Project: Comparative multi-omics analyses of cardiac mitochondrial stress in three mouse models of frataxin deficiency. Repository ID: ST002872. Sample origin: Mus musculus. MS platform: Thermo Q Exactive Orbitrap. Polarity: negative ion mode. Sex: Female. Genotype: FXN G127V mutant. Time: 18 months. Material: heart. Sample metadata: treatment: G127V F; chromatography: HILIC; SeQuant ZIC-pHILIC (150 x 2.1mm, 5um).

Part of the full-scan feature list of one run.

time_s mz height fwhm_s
647 131.041 6.2e4 6
647 242.034 4.4e4 9
647 217.083 3.7e4 15
647 245.114 3.6e4 6
647 934.111 3.5e4 5
647 305.064 2.8e4 6
647 131.006 2.7e4 7
647 146.013 2.4e4 11
647 83.014 2.3e4 12
648 294.083 1.2e5 9
648 809.097 8.6e4 10
648 128.030 5.5e4 24
648 350.114 5.1e4 10
648 73.570 3.9e4 10
648 212.928 3.5e4 10
648 264.072 2.8e4 9
648 185.012 2.6e4 7
648 197.808 2.5e4 18
648 188.056 2.2e4 9
649 229.083 1.0e5 16
649 169.020 9.4e4 11
649 132.043 8.6e4 11
649 264.109 6.8e4 15
649 189.005 6.4e4 12
649 112.015 5.8e4 49
649 404.104 5.8e4 17
649 176.981 5.2e4 23
649 128.040 4.8e4 18
649 258.065 4.8e4 9
649 423.050 4.7e4 10
649 300.085 4.7e4 9
649 277.051 4.3e4 14
649 160.061 3.6e4 29
649 201.077 3.5e4 9
649 228.009 2.9e4 16
649 250.093 2.9e4 26
649 140.986 2.8e4 14
649 160.025 2.6e4 20
649 227.202 2.5e4 21
649 259.052 2.4e4 6
649 263.035 2.4e4 18
651 331.072 1.2e5 15
651 311.038 1.2e5 10
651 94.990 1.2e5 21
651 257.055 1.1e5 12
651 215.033 1.0e5 12
651 300.040 1.0e5 28
651 214.996 9.7e4 22
651 192.023 9.3e4 29
651 116.972 7.6e4 24
651 128.031 4.8e4 11
651 273.101 4.7e4 15
651 993.654 4.3e4 6
651 425.049 4.3e4 10
651 217.030 3.9e4 11
651 155.065 3.9e4 12
651 177.030 3.8e4 103
651 212.970 3.6e4 7
651 162.041 3.6e4 15
651 132.946 3.4e4 15
651 286.104 3.3e4 10
651 96.922 3.1e4 9
651 121.040 3.1e4 28
651 77.567 2.8e4 7
651 244.023 2.7e4 11
651 172.001 2.4e4 12
652 237.124 1.1e5 17
652 280.955 1.0e5 10
652 211.001 9.7e4 12
652 168.914 7.7e4 15
652 168.836 7.4e4 17
652 348.087 6.7e4 12
652 662.603 6.1e4 9
652 116.046 5.7e4 12
652 282.065 5.6e4 10
652 170.911 5.1e4 15
652 131.050 5.1e4 12
652 174.041 4.9e4 22
652 188.093 4.4e4 14
652 154.934 3.9e4 14
652 154.993 3.8e4 22
652 169.098 3.5e4 15
652 206.030 3.2e4 14
652 147.041 3.2e4 9
652 162.975 2.9e4 5
652 190.036 2.7e4 17
652 243.098 2.6e4 9
652 208.083 2.5e4 9
653 161.009 1.1e5 20
653 154.869 1.0e5 11
653 275.054 1.0e5 15
653 156.043 7.3e4 12
653 160.978 7.3e4 11
653 286.912 7.1e4 11
653 135.945 6.1e4 21
653 132.030 5.9e4 20
653 211.931 5.7e4 11
653 138.031 5.6e4 24
653 152.936 5.4e4 15
653 183.006 5.0e4 16
653 144.870 4.8e4 10
653 130.015 4.5e4 21
653 146.867 4.4e4 11
653 203.978 4.0e4 6
653 189.030 3.7e4 418
653 288.909 3.5e4 10
653 116.983 3.3e4 26
653 137.940 3.2e4 20
653 204.975 3.1e4 5
653 115.023 3.0e4 18
653 300.120 2.9e4 14
653 162.839 2.6e4 14
653 130.062 2.6e4 10
653 75.022 2.6e4 9
653 174.907 2.1e4 6
653 160.842 2.0e4 12
654 135.895 1.1e5 23
654 170.833 9.4e4 16
654 192.958 8.4e4 23
654 226.012 7.5e4 21
654 246.057 5.7e4 15
654 172.830 5.6e4 16
654 143.046 4.9e4 17
654 318.042 4.1e4 10
654 100.961 3.9e4 24
654 142.014 3.8e4 48
654 158.040 2.8e4 12
654 239.140 2.7e4 10
654 302.066 2.6e4 6
654 129.032 2.2e4 18
654 163.061 2.1e4 12
655 321.130 1.1e5 11
655 132.868 8.2e4 20
655 272.007 5.6e4 6
655 74.026 3.5e4 11
655 357.141 3.4e4 10
655 189.077 3.4e4 16
655 372.118 3.2e4 5
655 327.087 3.0e4 10
655 304.062 2.7e4 7
657 298.104 7.7e4 9
657 140.012 7.2e4 7
657 161.994 5.7e4 6
657 259.093 5.6e4 10
657 299.102 5.3e4 5
657 233.155 4.9e4 146
657 155.010 3.3e4 28
657 150.042 2.7e4 17
657 179.020 2.3e4 11
658 266.088 1.2e5 9
658 72.009 1.1e5 17
658 170.997 9.2e4 22
658 231.098 7.0e4 18
658 202.072 4.2e4 21
658 134.865 4.0e4 20
658 216.088 4.0e4 29
658 461.973 3.8e4 5
658 493.052 3.7e4 6
658 204.015 3.6e4 28
658 207.015 3.4e4 31
658 162.077 2.9e4 24
658 138.982 2.9e4 16
658 180.041 2.8e4 28
658 144.006 2.4e4 11
658 193.024 2.3e4 16
659 561.111 1.1e5 7
659 686.099 4.9e4 11
659 137.892 4.3e4 22
659 199.170 3.2e4 23
659 216.994 3.1e4 22
659 296.099 3.1e4 7
659 206.067 2.5e4 6
659 302.055 2.4e4 22
659 80.975 2.4e4 12
659 191.010 2.0e4 7
660 204.034 9.1e4 9
660 281.027 8.5e4 7
660 753.085 6.0e4 8
660 409.051 5.9e4 10
660 268.050 5.6e4 9
660 232.047 3.4e4 15
660 148.040 3.2e4 122
660 270.946 3.0e4 7
660 236.077 2.9e4 19
660 181.025 2.3e4 33
660 89.046 2.0e4 98
662 512.103 4.2e4 7
662 553.128 4.0e4 7
662 346.015 3.7e4 6
662 343.082 3.4e4 8
662 704.103 3.4e4 8
662 272.944 3.1e4 6
662 73.905 3.0e4 5
662 162.031 2.9e4 33
663 132.086 4.5e4 15
663 384.030 4.1e4 12
663 77.128 3.5e4 10
663 443.039 3.2e4 5
663 154.975 3.0e4 12
663 436.051 2.8e4 6
